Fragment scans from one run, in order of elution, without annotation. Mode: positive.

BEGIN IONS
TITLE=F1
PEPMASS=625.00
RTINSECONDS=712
100.076 6
160.075 15
201.047 15
207.033 7
257.108 6
266.999 12
272.144 7
279.094 17
281.052 11
290.191 7
296.238 8
330.317 6
344.332 15
355.071 11
471.365 11
554.370 40
554.872 24
555.371 9
559.131 100
560.131 47
561.130 32
562.131 11
END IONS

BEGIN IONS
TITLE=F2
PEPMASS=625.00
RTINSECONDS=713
100.076 5
160.076 11
201.047 11
207.033 7
257.109 4
267.000 11
278.101 5
279.095 13
281.052 11
283.263 8
290.191 4
296.238 6
344.331 11
355.070 11
471.366 8
554.371 30
554.872 17
555.374 6
559.131 100
560.132 48
561.130 35
562.130 12
END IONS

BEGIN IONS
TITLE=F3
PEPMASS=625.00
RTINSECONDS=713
100.076 4
160.076 10
201.047 11
207.033 7
266.999 13
278.101 5
279.095 11
281.052 12
283.263 11
296.238 4
344.331 7
355.070 11
471.366 6
494.567 5
554.370 23
554.872 13
555.373 5
559.131 100
560.132 48
561.130 36
562.129 12
END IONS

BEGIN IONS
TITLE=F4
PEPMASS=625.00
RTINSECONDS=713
160.076 9
201.047 9
207.033 6
267.000 12
278.100 5
279.094 9
281.051 11
283.263 13
296.237 5
344.331 6
355.070 11
471.365 6
494.565 12
554.370 20
554.872 11
555.373 4
559.131 100
560.132 48
561.130 36
562.130 12
END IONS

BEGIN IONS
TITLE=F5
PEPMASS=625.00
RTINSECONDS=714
160.076 8
201.047 9
207.033 7
266.999 12
278.101 5
279.095 10
281.052 11
283.263 11
296.237 4
344.331 5
355.070 12
471.365 5
494.565 21
495.569 7
523.360 6
554.371 20
554.871 12
559.131 100
560.132 49
561.130 36
562.130 12
563.128 4
END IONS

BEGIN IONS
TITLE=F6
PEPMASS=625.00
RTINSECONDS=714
160.076 9
201.047 10
207.032 7
267.000 12
278.099 5
279.094 11
281.051 12
283.263 10
296.237 5
344.331 5
355.070 11
471.365 5
494.565 28
495.568 9
517.334 4
523.359 11
554.369 20
554.871 12
559.131 100
560.132 49
561.129 35
562.129 13
END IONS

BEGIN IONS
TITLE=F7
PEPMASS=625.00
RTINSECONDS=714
100.076 6
160.076 13
201.047 12
207.033 7
266.999 12
279.094 14
281.051 12
283.263 9
296.237 6
344.332 6
355.070 11
471.365 5
494.566 36
495.570 12
523.360 19
524.364 5
554.370 23
554.872 13
559.131 100
560.132 49
561.130 36
562.130 11
END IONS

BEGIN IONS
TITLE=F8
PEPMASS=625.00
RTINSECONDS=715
100.076 8
160.076 16
201.047 16
257.108 7
267.000 11
279.095 18
281.052 11
283.264 9
296.238 9
344.331 7
355.070 11
494.566 43
495.569 13
517.334 7
523.360 32
524.364 8
554.370 28
554.872 16
559.131 100
560.132 47
561.130 35
562.131 12
END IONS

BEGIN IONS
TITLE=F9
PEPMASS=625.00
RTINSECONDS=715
100.076 12
160.076 24
201.047 26
257.107 12
266.999 12
279.094 26
281.051 10
283.263 9
296.237 14
344.332 10
355.070 11
494.565 47
495.569 16
517.335 11
523.359 44
524.363 11
554.370 39
554.871 23
559.131 100
560.132 46
561.130 35
562.129 10
END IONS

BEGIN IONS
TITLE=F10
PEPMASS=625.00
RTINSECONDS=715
100.076 19
133.086 14
160.076 45
201.047 49
256.100 16
257.107 23
279.094 50
290.191 15
292.117 14
296.237 22
310.253 14
344.332 17
494.566 60
495.569 19
517.335 17
523.360 61
524.362 16
554.370 61
554.872 32
559.132 100
560.132 44
561.130 32
END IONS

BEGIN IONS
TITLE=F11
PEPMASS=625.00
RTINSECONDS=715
100.076 40
124.088 27
160.076 87
201.047 80
256.100 53
257.107 67
276.176 29
279.094 83
290.191 33
296.238 46
310.255 30
344.331 28
443.336 28
494.566 76
517.336 30
523.361 77
553.361 28
554.370 100
554.873 56
559.132 89
560.133 43
561.131 29
END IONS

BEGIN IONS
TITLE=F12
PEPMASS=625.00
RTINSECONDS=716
100.076 31
133.085 20
160.076 60
201.046 68
255.093 22
256.100 72
257.107 100
279.094 63
290.190 29
292.116 26
296.238 37
310.254 28
344.331 21
427.341 23
471.365 20
494.567 41
517.335 27
523.361 30
553.361 23
554.369 69
554.871 42
559.133 32
END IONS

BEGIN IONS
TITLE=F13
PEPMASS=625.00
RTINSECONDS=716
100.076 17
121.101 11
133.087 13
135.117 11
160.076 29
201.047 36
255.092 22
256.100 73
257.107 100
258.112 18
279.094 34
290.191 17
296.237 15
310.253 16
310.310 15
344.330 12
427.339 13
443.334 12
494.567 14
553.360 13
554.370 35
554.873 19
END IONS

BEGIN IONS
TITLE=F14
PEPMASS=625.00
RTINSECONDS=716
95.086 9
97.102 8
100.076 11
121.102 9
135.117 9
160.076 18
201.047 22
255.092 22
256.100 71
257.107 100
258.111 19
279.094 22
290.190 11
296.238 10
310.253 12
310.311 14
427.339 9
553.361 7
554.371 18
554.872 9
594.446 7
603.444 13
END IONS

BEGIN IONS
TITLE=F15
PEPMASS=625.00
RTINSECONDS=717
95.086 8
97.101 6
100.076 8
133.087 6
135.117 6
160.076 11
201.047 13
255.092 21
256.100 71
257.107 100
258.111 20
275.273 7
279.094 13
288.126 7
290.190 7
296.237 6
310.254 9
310.310 11
427.340 8
554.370 9
601.203 8
603.444 16
END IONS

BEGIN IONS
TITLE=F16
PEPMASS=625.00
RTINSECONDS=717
95.085 5
97.102 5
100.076 6
135.116 6
160.076 9
201.047 11
255.092 20
256.099 71
257.107 100
258.111 19
275.274 5
279.094 12
288.126 7
290.191 6
310.253 7
310.310 10
427.338 7
554.369 6
559.418 8
601.199 7
603.443 18
604.449 6
END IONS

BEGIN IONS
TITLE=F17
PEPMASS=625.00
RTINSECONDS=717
95.086 5
100.076 6
135.117 5
160.075 8
201.047 10
255.092 20
256.099 68
257.107 100
258.111 19
279.095 11
288.126 7
290.191 5
310.253 7
310.311 8
383.312 5
427.339 9
471.366 6
515.392 8
559.417 13
601.199 7
603.443 24
604.447 8
END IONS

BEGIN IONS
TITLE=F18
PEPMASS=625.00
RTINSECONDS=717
100.076 5
160.076 9
201.047 10
255.092 20
256.100 70
257.107 100
258.111 20
279.095 11
288.126 7
296.237 5
310.253 8
310.311 7
383.313 10
427.339 13
471.365 12
515.391 14
554.371 5
559.418 22
560.422 7
601.200 7
603.444 31
604.448 10
END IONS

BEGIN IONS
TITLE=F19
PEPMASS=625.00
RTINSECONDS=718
100.076 6
133.086 7
160.076 11
201.047 13
255.092 21
256.100 71
257.108 100
258.112 20
279.094 14
288.125 7
296.238 7
310.254 10
383.313 18
427.340 24
471.365 22
515.392 28
516.396 8
559.418 37
560.422 10
601.200 7
603.444 41
604.447 13
END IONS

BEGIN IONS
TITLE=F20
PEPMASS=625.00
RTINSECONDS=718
100.076 10
133.087 12
160.076 16
201.046 19
255.092 20
256.100 72
257.107 100
258.111 20
279.094 20
296.237 12
310.254 12
383.313 36
427.339 51
428.341 11
471.366 54
472.369 13
515.391 61
516.395 16
559.418 67
560.421 20
603.444 60
604.447 18
END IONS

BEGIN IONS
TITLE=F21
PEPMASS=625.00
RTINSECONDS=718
89.060 20
100.076 23
133.087 17
160.076 20
201.047 23
255.093 14
256.101 49
257.108 73
258.112 16
279.095 26
310.255 14
383.315 57
427.341 92
428.345 19
471.367 94
472.372 21
515.393 100
516.397 24
559.420 84
560.424 23
603.446 58
604.450 18
END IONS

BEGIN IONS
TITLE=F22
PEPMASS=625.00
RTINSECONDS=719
100.076 9
133.086 10
160.076 20
201.047 20
256.100 23
257.107 34
276.176 11
279.094 21
296.237 12
310.255 11
383.313 40
384.317 9
427.339 81
428.343 18
471.366 100
472.369 24
515.392 93
516.395 26
559.418 71
560.421 19
603.444 38
604.447 11
END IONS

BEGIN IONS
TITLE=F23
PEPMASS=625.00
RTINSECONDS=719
100.076 9
133.086 8
160.076 23
201.047 19
256.100 16
257.107 20
276.175 10
279.094 21
296.238 12
310.254 8
344.331 9
383.313 33
385.157 7
427.339 82
428.343 19
471.366 100
472.370 27
515.392 85
516.396 25
559.417 52
560.422 15
603.444 22
END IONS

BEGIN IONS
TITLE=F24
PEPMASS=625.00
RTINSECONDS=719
100.076 9
160.076 32
201.047 22
256.100 18
257.106 21
276.175 11
279.094 21
294.223 8
296.237 12
344.331 10
383.313 25
384.151 12
385.156 14
427.339 83
428.342 19
471.366 100
472.370 24
515.391 75
516.395 20
559.418 39
560.421 10
603.444 12
END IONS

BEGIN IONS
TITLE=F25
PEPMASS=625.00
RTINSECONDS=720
100.076 11
160.076 54
201.046 28
255.093 15
256.100 32
257.106 34
269.108 12
276.175 11
279.093 26
294.221 12
296.237 15
344.330 12
383.313 23
384.148 29
385.156 34
427.339 79
428.343 19
471.365 100
472.369 24
515.392 72
516.394 18
559.417 29
END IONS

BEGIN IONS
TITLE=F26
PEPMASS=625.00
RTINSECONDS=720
100.076 17
160.076 96
201.047 38
255.092 24
256.100 59
257.107 58
269.107 24
279.094 39
294.222 16
296.238 18
344.332 16
383.314 20
384.149 57
385.156 67
386.161 21
416.176 21
427.340 82
428.343 19
471.366 100
472.369 23
515.392 63
559.418 23
END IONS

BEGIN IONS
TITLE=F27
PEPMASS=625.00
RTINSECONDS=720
100.076 16
160.076 100
201.047 34
255.093 28
256.100 68
257.107 67
269.108 30
279.094 37
294.223 16
296.238 15
344.331 17
358.347 16
367.190 16
384.150 65
385.156 78
386.162 24
416.176 26
427.339 50
471.365 61
515.392 33
540.169 15
571.189 17
END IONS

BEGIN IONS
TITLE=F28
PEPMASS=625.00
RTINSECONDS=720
100.076 15
160.076 100
201.047 32
255.092 28
256.100 65
257.107 69
269.109 30
279.094 36
284.295 21
296.238 15
344.332 15
358.347 20
367.190 16
384.150 67
385.157 80
386.161 25
416.175 25
427.340 31
471.366 37
515.392 19
571.191 16
605.406 14
END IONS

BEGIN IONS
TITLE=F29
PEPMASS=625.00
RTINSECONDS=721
100.076 18
160.076 100
201.047 37
255.093 26
256.100 66
257.107 66
269.108 26
279.094 38
284.295 54
294.222 14
358.347 22
367.190 19
384.150 65
385.156 72
386.161 24
416.176 27
427.339 21
471.365 25
539.164 15
540.171 17
571.190 18
605.406 16
END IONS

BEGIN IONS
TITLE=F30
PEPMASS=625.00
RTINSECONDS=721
100.076 18
160.076 91
201.047 44
255.092 25
256.099 65
257.107 65
269.107 21
274.160 17
279.094 44
284.295 100
285.299 19
294.222 16
296.237 15
342.316 16
358.347 28
367.190 25
384.150 54
385.155 57
386.161 20
416.176 21
471.366 18
605.405 20
END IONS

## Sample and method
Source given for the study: cover crops
Setting: hydroponic
Material: root exudate
Method: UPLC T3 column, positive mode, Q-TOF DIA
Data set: CoverCrop RootExudates LCMS/MS DIA
